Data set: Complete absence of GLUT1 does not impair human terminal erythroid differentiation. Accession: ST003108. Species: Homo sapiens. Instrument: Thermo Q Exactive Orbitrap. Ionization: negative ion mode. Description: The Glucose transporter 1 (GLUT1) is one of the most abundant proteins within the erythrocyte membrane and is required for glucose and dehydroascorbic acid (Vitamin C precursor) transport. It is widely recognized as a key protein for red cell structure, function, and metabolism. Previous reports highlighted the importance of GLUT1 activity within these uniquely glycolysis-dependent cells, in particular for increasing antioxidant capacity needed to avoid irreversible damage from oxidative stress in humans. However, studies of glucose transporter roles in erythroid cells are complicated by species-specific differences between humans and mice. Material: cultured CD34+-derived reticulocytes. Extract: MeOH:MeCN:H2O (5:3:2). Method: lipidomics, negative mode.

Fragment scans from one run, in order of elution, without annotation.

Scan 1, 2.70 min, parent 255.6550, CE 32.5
92.1002,1.000

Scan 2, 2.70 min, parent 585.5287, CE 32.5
107.9695,0.024
169.1842,0.024
241.9361,0.028
255.2327,1.000
255.2599,0.045
419.1718,0.028
531.2929,0.031

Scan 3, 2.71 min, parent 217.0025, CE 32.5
59.0123,1.000
61.9869,0.288
92.0991,0.046
156.0881,0.034
170.8863,0.168
174.9913,0.426
217.0025,0.205

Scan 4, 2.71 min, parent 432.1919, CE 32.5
56.0302,0.433
59.0122,1.000
92.1019,0.655
107.0253,0.445
191.1845,0.487
200.1143,0.481
255.2326,0.904
417.2221,0.497

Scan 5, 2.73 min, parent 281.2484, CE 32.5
281.2484,1.000
281.3123,0.008

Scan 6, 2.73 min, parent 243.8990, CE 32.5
61.9868,1.000
197.9057,0.326
243.8995,0.143

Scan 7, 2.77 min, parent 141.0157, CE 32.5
59.0124,1.000

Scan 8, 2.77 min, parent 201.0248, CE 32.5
59.0123,1.000
99.9243,0.093
134.8677,0.020
157.0346,0.077
159.0132,0.023
201.0249,0.134

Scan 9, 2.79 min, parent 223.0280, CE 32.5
53.0170,0.035
61.9868,0.078
74.9895,0.033
117.8601,0.038
223.0278,1.000

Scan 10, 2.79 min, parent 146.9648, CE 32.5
61.9868,1.000
92.1015,0.021

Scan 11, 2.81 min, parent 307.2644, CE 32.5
52.7014,0.047
54.4906,0.069
55.8038,0.048
59.4936,0.054
66.4057,0.048
138.1375,0.065
226.8490,0.060
307.2643,1.000

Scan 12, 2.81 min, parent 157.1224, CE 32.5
50.9018,0.016
54.9946,0.020
57.0332,0.028
59.0123,0.098
89.1271,0.018
98.0855,0.019
98.9377,0.182
113.0959,0.047
113.9248,0.401
114.9326,0.037
132.9960,0.021
157.1222,1.000

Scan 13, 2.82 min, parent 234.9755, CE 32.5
59.0124,1.000
131.9716,0.023
148.9376,0.032
207.9519,0.073

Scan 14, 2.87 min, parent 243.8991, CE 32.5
61.9869,1.000
115.9194,0.043
151.9122,0.027
197.9057,0.284
243.8990,0.134

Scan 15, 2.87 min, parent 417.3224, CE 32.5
59.0124,1.000
66.9047,0.043
92.1014,0.062
163.9140,0.055
238.2069,0.051
255.1141,0.056

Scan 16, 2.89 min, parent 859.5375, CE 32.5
92.0968,0.437
92.1032,0.843
93.0624,0.231
162.8996,0.232
205.1601,0.304
213.8255,0.248
221.1179,1.000
277.1810,0.951
302.7634,0.233
389.2350,0.273
551.3381,0.444
607.4058,0.338
859.5308,0.373

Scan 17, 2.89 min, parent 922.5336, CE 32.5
92.1035,0.785
141.1189,0.839
425.0350,0.776
746.6052,0.985
863.9744,1.000

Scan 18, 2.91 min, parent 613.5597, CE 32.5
67.0965,0.031
89.9684,0.030
92.1014,0.087
94.1199,0.033
228.8582,0.035
283.2642,1.000
353.0452,0.033
394.6872,0.038

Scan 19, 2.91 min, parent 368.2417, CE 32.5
61.9869,1.000
92.1015,0.138
96.0308,0.047
220.8243,0.043
250.0424,0.045

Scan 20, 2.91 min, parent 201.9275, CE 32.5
59.0123,1.000
60.0157,0.132
61.9869,0.122
93.1198,0.125
103.0540,0.104
116.9270,0.304

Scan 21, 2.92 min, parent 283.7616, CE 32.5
283.2643,1.000

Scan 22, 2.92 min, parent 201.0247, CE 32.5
59.0124,1.000
92.1020,0.022
99.9244,0.085
125.0957,0.028
139.1105,0.024
157.0349,0.084
159.0134,0.033
201.0246,0.168

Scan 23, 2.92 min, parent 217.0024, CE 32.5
59.0123,1.000
61.9869,0.351
170.8863,0.173
174.9915,0.435
217.0018,0.226

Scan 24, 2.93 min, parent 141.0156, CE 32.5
59.0124,1.000

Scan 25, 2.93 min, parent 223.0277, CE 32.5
61.9869,0.041
74.9893,0.057
105.9544,0.041
166.1716,0.044
223.0278,1.000

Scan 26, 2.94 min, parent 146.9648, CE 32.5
61.9869,1.000

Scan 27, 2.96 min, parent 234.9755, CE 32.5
59.0123,1.000
207.9516,0.059

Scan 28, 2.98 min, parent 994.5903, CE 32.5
92.1013,1.000
486.3101,0.681
834.6845,0.677
870.1490,0.585

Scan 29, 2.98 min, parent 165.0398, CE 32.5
74.9891,0.080
91.0205,0.032
92.0971,0.027
92.1032,0.031
93.0000,0.041
149.0084,1.000
165.0399,0.192

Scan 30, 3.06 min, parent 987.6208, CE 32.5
83.0125,1.000
229.9014,0.834
246.2362,0.759
271.9066,0.731
414.4968,0.768
736.0177,0.979

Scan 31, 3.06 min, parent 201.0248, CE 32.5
59.0123,1.000
92.0977,0.051
92.1036,0.052
99.9244,0.079
157.0339,0.103
159.0144,0.032
201.0247,0.132

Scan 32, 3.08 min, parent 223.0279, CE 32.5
59.0123,0.093
61.9869,0.085
92.1020,0.178
223.0278,1.000

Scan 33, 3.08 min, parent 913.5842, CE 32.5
92.0985,0.467
92.1038,0.419
94.8591,0.208
257.1556,1.000
391.1309,0.220
405.0822,0.232
533.3463,0.225
623.4780,0.241
851.5684,0.252
913.5816,0.956

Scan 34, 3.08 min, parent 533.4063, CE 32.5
59.0098,0.137
59.0123,1.000
102.0024,0.184
166.1073,0.167
195.0394,0.188
473.3856,0.608

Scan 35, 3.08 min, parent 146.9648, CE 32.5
61.9868,1.000

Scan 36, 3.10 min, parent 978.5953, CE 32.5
83.0027,0.623
85.1155,0.673
90.8882,0.695
170.9966,0.809
241.7375,0.796
283.0061,0.931
283.0349,1.000
287.0179,0.757
370.6661,0.748

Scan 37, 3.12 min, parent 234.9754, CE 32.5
59.0123,1.000
92.0987,0.055
92.1040,0.025
148.9384,0.030
207.9514,0.060

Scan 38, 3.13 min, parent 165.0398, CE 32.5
51.9338,0.026
74.9892,0.064
79.9559,0.040
82.9563,0.026
91.0203,0.042
92.1012,0.137
112.0662,0.026
121.0283,0.069
138.0550,0.042
149.0084,1.000
165.0399,0.185

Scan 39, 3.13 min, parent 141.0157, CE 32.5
59.0123,1.000

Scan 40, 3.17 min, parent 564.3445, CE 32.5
51.6557,0.090
61.6505,0.104
61.8681,0.081
92.1011,0.412
164.9782,0.096
564.3436,1.000
